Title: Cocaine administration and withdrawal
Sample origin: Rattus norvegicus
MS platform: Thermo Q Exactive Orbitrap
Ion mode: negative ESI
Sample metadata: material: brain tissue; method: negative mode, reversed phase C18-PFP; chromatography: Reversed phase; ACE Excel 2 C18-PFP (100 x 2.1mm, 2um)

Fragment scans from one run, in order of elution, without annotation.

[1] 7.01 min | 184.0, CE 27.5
89.0	63
108.8	14
139.0	100
139.9	10
141.0	19
151.0	23
155.1	19
165.0	73
165.9	47
167.1	10

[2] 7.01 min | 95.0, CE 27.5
93.9	8
94.9	100

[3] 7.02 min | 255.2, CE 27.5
210.7	17
211.3	7
232.9	3
236.0	15
236.9	100
238.1	11
245.6	10
246.2	12
247.0	6
255.1	44

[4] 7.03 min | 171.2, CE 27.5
101.7	5
112.7	3
125.2	5
125.9	3
127.0	28
128.2	3
152.1	2
153.0	28
154.0	5
171.2	100

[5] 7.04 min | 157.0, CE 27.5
85.1	1
99.0	1
100.9	2
110.6	2
112.1	1
113.0	8
121.0	1
128.9	1
139.0	12
157.0	100

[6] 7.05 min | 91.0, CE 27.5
59.0	7
71.0	6
88.9	6
91.0	100

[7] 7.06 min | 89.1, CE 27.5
59.0	1
89.0	100

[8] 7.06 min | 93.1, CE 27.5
92.9	100

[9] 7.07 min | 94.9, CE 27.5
94.1	7
94.9	100

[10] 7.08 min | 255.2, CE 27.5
142.6	6
192.2	4
210.3	5
211.1	13
226.4	6
236.9	100
238.1	4
241.2	4
246.1	5
255.3	39

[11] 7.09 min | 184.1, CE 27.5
89.0	57
97.1	11
113.1	16
123.0	11
124.9	11
138.9	71
141.1	34
165.0	100
166.0	20
167.0	16

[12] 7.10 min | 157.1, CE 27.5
87.0	1
98.7	3
100.3	1
111.1	1
112.9	11
114.0	2
128.9	1
139.1	4
157.0	100

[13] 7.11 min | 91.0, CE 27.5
58.9	4
70.9	5
88.9	5
90.9	100

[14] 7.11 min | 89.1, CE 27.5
88.1	7
88.9	100

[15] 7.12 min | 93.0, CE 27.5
92.9	100

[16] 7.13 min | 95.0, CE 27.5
77.0	1
94.8	100

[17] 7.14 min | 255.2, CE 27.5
196.2	4
197.2	4
211.0	7
236.8	100
237.8	5
240.1	3
245.4	8
246.1	9
247.0	18
255.1	37

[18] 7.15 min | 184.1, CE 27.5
88.9	28
125.2	10
139.0	87
140.0	9
141.0	16
153.1	9
157.0	10
165.0	100
166.1	13
166.8	17

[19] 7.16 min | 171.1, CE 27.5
82.9	2
84.9	2
113.2	2
125.1	2
127.0	28
128.0	5
152.1	6
153.0	28
154.0	2
171.0	100

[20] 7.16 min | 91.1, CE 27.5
59.0	5
70.9	7
88.9	3
91.0	100

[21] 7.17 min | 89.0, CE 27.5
87.9	4
89.0	100

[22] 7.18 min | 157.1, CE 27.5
87.0	2
101.0	2
111.0	2
113.0	13
128.9	1
136.9	1
139.1	8
142.1	1
155.1	1
157.0	100

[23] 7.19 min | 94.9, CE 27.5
94.2	9
94.9	100

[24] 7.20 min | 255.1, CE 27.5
113.0	4
174.6	2
192.2	3
210.2	2
211.1	12
235.8	17
236.9	100
238.1	10
246.6	14
255.1	17

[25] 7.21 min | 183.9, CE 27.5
56.9	10
69.1	13
88.9	97
96.9	15
109.1	12
121.0	11
122.7	13
139.0	100
164.8	64
184.0	15

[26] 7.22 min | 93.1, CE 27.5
92.0	2
93.0	100

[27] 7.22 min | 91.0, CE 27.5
59.0	5
70.9	7
88.9	5
90.9	100

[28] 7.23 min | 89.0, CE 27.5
58.9	1
88.9	100

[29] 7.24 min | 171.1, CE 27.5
99.9	3
111.9	2
125.1	10
126.2	10
127.0	30
130.0	3
143.1	3
152.5	8
153.1	10
171.1	100

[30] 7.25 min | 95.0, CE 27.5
94.2	15
94.9	100

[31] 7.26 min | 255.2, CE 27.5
164.1	5
193.3	6
211.0	23
214.1	6
224.6	8
236.7	100
237.8	12
246.0	13
247.0	7
255.2	14

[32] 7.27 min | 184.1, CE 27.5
69.1	15
88.9	79
93.3	10
124.8	18
139.1	96
141.0	9
155.1	12
164.9	100
167.2	9
170.0	10

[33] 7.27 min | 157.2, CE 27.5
95.0	1
99.0	1
110.9	1
113.0	9
116.9	1
138.1	1
139.0	6
157.0	100

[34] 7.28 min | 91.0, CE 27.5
59.0	8
70.9	9
89.1	3
90.9	100

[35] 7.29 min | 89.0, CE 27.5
88.0	6
88.9	100

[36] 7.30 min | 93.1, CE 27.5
92.9	100

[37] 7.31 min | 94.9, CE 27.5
93.9	9
95.0	100

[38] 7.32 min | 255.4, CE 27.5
166.2	8
193.3	6
211.0	10
231.9	12
234.1	9
236.8	100
238.1	19
245.9	6
247.0	6
255.2	16

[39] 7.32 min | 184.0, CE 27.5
89.0	82
97.1	12
111.0	24
139.0	95
140.0	25
140.9	8
155.0	14
165.0	100
166.0	22
184.0	11

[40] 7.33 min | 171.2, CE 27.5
101.2	4
112.0	3
125.0	8
126.4	4
127.1	18
127.9	5
145.0	2
153.1	20
154.1	6
171.1	100

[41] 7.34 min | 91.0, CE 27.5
59.0	6
70.9	8
89.0	3
90.9	100

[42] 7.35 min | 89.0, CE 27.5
88.9	100

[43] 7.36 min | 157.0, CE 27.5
85.1	1
91.0	1
101.0	2
111.0	1
112.2	2
113.1	6
124.7	2
137.9	2
139.1	7
157.1	100

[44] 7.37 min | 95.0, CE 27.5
93.9	9
95.0	100

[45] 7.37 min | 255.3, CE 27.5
136.9	3
179.0	6
193.3	6
207.7	4
210.9	20
236.8	100
245.6	19
246.4	10
247.1	5
255.2	36

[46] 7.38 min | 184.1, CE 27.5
57.0	12
88.9	39
96.6	9
113.1	11
138.9	100
141.1	25
151.0	20
165.0	81
166.0	31
167.0	14

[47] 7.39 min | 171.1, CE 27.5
99.1	2
111.3	2
125.1	8
127.1	30
142.9	4
148.1	5
151.9	2
153.0	33
154.0	6
171.0	100

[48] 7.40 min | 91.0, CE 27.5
59.0	6
70.9	10
88.9	4
91.0	100

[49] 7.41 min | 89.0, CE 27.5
71.0	1
89.0	100

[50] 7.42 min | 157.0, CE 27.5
86.9	1
97.0	1
99.1	1
101.0	1
111.0	4
112.0	2
113.0	11
116.7	1
139.0	11
157.0	100

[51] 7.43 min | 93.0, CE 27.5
91.9	2
92.9	100

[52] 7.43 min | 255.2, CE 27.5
192.2	5
211.0	17
235.8	20
236.9	100
237.9	22
239.0	7
244.8	17
245.9	46
246.8	11
255.2	71

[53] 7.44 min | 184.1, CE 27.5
56.9	27
89.0	82
100.9	15
139.1	96
140.1	25
141.1	26
155.1	16
164.9	100
166.0	24
167.2	15

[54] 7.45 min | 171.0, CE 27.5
74.9	2
83.2	3
109.1	2
125.1	9
127.0	29
127.9	4
142.3	2
152.0	3
153.1	16
171.2	100

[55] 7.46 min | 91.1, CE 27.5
59.0	6
71.0	10
88.9	3
90.9	100

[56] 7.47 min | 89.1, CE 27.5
87.9	7
88.9	100

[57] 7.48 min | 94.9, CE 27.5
93.9	9
95.0	100

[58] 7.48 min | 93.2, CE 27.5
90.9	1
92.9	100

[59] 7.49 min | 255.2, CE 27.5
98.8	2
141.2	2
210.0	10
211.1	9
228.2	5
236.7	100
237.7	9
246.0	24
247.2	8
255.2	31

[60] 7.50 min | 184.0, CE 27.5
72.9	10
89.0	53
101.1	24
113.2	11
114.1	10
137.0	9
139.0	99
141.0	25
165.0	100
165.9	14
